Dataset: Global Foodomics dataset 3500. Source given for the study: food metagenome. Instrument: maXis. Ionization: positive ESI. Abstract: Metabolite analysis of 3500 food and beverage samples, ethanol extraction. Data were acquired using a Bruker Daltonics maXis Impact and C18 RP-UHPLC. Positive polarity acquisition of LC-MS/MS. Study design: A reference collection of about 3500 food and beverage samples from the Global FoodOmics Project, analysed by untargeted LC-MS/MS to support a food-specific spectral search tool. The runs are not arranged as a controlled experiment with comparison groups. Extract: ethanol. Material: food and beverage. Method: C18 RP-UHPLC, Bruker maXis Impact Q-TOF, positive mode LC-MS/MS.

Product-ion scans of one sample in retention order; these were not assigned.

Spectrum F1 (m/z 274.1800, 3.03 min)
274.1790 ... 100, 256.1710 ... 20, 244.1713 ... 6, 202.0866 ... 7
184.0749 ... 15, 156.0821 ... 7, 150.1263 ... 6, 126.0921 ... 8
107.0496 ... 24, 70.0657 ... 23

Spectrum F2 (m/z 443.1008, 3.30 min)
251.0349 ... 11, 209.9995 ... 16, 208.9887 ... 14, 205.0336 ... 9
192.9947 ... 67, 180.9952 ... 17, 164.9999 ... 37, 162.9847 ... 13
138.0102 ... 11, 137.0051 ... 100

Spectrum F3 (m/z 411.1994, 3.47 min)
411.1993 ... 100, 409.1813 ... 12, 203.0549 ... 5, 86.0981 ... 6

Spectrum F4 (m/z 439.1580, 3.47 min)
439.1581 ... 43, 437.2345 ... 100, 405.2021 ... 9, 357.1806 ... 17
212.1297 ... 6, 166.0089 ... 17, 162.0315 ... 6, 129.1017 ... 13
120.0793 ... 9, 116.0695 ... 6

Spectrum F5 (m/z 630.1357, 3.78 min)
628.3845 ... 18, 627.3826 ... 47, 395.0261 ... 12, 377.0220 ... 11
332.1113 ... 15, 331.0972 ... 100, 325.0315 ... 22, 324.0244 ... 17
303.0494 ... 55, 253.1664 ... 11

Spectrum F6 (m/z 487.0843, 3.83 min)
487.0847 ... 100, 485.1939 ... 8, 395.0304 ... 18, 377.0131 ... 8
326.0334 ... 7, 325.0336 ... 37, 324.0259 ... 31, 303.0490 ... 13
185.0449 ... 8, 136.0763 ... 7

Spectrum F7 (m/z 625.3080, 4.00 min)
623.0329 ... 24, 622.0289 ... 100, 558.0161 ... 4, 541.0089 ... 2
540.0058 ... 12, 477.9905 ... 4, 475.9950 ... 3, 455.9862 ... 2
415.9724 ... 2, 393.9714 ... 2

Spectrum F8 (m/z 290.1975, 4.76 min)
290.1988 ... 32, 257.1178 ... 34, 246.1709 ... 48, 233.0799 ... 48
221.0804 ... 100, 215.0709 ... 57, 203.0699 ... 61, 173.0584 ... 28
148.0595 ... 25, 136.0610 ... 93

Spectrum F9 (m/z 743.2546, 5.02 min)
450.1639 ... 27, 449.1593 ... 100, 431.1489 ... 16, 355.0779 ... 9
323.1295 ... 7, 303.0496 ... 10, 297.1486 ... 24, 281.1177 ... 32
154.0223 ... 13, 153.0175 ... 93

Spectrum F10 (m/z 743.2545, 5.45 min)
611.2105 ... 2, 451.1642 ... 2, 450.1609 ... 14, 449.1595 ... 49
317.0539 ... 2, 316.0540 ... 15, 315.0499 ... 100, 135.1167 ... 1

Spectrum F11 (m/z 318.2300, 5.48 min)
318.2291 ... 37, 300.2165 ... 6, 280.2642 ... 8, 275.2065 ... 19
274.2019 ... 100, 274.1425 ... 10, 148.0611 ... 23, 145.0453 ... 6
136.0605 ... 81, 119.0832 ... 5

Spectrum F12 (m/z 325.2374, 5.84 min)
323.2691 ... 3, 323.0676 ... 8, 287.0905 ... 10, 204.0367 ... 13
203.0336 ... 100, 202.0260 ... 3, 159.0428 ... 6, 147.0437 ... 11
131.0479 ... 3, 121.1005 ... 2

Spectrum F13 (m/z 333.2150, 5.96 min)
290.1636 ... 1, 289.1636 ... 16, 288.1593 ... 100, 203.0330 ... 1
153.1140 ... 3, 138.0902 ... 8, 136.0475 ... 4, 135.0434 ... 41
131.0490 ... 1, 112.0755 ... 2

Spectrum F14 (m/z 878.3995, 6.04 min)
594.2661 ... 1, 593.2631 ... 3, 457.1923 ... 1, 456.6909 ... 2
327.1396 ... 3, 326.1364 ... 17, 310.1322 ... 2, 309.1293 ... 18
308.1260 ... 100

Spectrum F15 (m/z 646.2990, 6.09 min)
363.1690 ... 3, 362.1651 ... 20, 361.1621 ... 100, 316.1230 ... 3
315.1207 ... 14, 308.1264 ... 4, 286.1440 ... 1, 244.0675 ... 5
243.0622 ... 35

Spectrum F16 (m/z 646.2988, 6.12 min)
363.1781 ... 2, 362.1659 ... 22, 361.1622 ... 100, 353.0978 ... 1
316.1255 ... 3, 315.1202 ... 17, 308.1233 ... 3, 286.1422 ... 2
244.0665 ... 5, 243.0630 ... 38

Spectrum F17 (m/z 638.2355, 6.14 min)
354.0996 ... 20, 353.0990 ... 100, 350.1949 ... 5, 337.1021 ... 7
309.1269 ... 20, 308.1259 ... 63, 298.1478 ... 14, 286.1443 ... 12
253.0467 ... 24, 231.0637 ... 13

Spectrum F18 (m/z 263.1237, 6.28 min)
208.0698 ... 12, 207.0643 ... 100, 190.0591 ... 12, 189.0543 ... 87
163.0387 ... 6, 161.0598 ... 18, 156.0392 ... 3, 149.0104 ... 5
133.0648 ... 7, 130.9987 ... 8

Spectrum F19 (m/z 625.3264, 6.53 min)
623.0319 ... 6, 622.0286 ... 26, 314.1681 ... 4, 313.1624 ... 20
312.1594 ... 100, 228.0737 ... 8, 227.0701 ... 52, 199.0756 ... 5
169.0645 ... 6, 112.0755 ... 11

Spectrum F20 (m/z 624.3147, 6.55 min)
622.0287 ... 90, 540.0051 ... 8, 313.1623 ... 19, 312.1593 ... 100
228.0733 ... 8, 227.0702 ... 51, 199.0754 ... 5, 197.0597 ... 3
169.0644 ... 5, 112.0754 ... 12

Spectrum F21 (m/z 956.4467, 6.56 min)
645.2926 ... 2, 353.1551 ... 2, 352.1517 ... 10, 337.1608 ... 1
336.1544 ... 8, 335.1448 ... 20, 334.1414 ... 100

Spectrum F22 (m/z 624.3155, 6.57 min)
622.0285 ... 100, 540.0059 ... 10, 477.9894 ... 4, 313.1631 ... 13
312.1593 ... 65, 228.0735 ... 5, 227.0701 ... 40, 199.0753 ... 4
169.0646 ... 4, 112.0755 ... 8

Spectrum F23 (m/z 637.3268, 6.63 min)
327.1779 ... 24, 326.1752 ... 100, 313.1636 ... 16, 312.1591 ... 70
228.0735 ... 8, 227.0696 ... 41, 169.0654 ... 7, 165.1150 ... 17
161.0595 ... 10, 112.0753 ... 20

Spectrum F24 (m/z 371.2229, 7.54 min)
255.1328 ... 12, 240.1115 ... 8, 203.1441 ... 15, 188.0809 ... 8
157.0989 ... 7, 151.0772 ... 31, 150.0983 ... 13, 149.0951 ... 100
147.0793 ... 6, 83.0491 ... 16

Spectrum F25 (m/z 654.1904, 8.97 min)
654.1879 ... 6, 597.1777 ... 11, 596.1681 ... 45, 595.1699 ... 37
594.1685 ... 100, 540.2363 ... 9, 539.2365 ... 9, 496.1505 ... 6
495.1661 ... 5, 494.1569 ... 11

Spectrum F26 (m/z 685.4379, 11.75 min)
685.4357 ... 100, 683.4457 ... 4
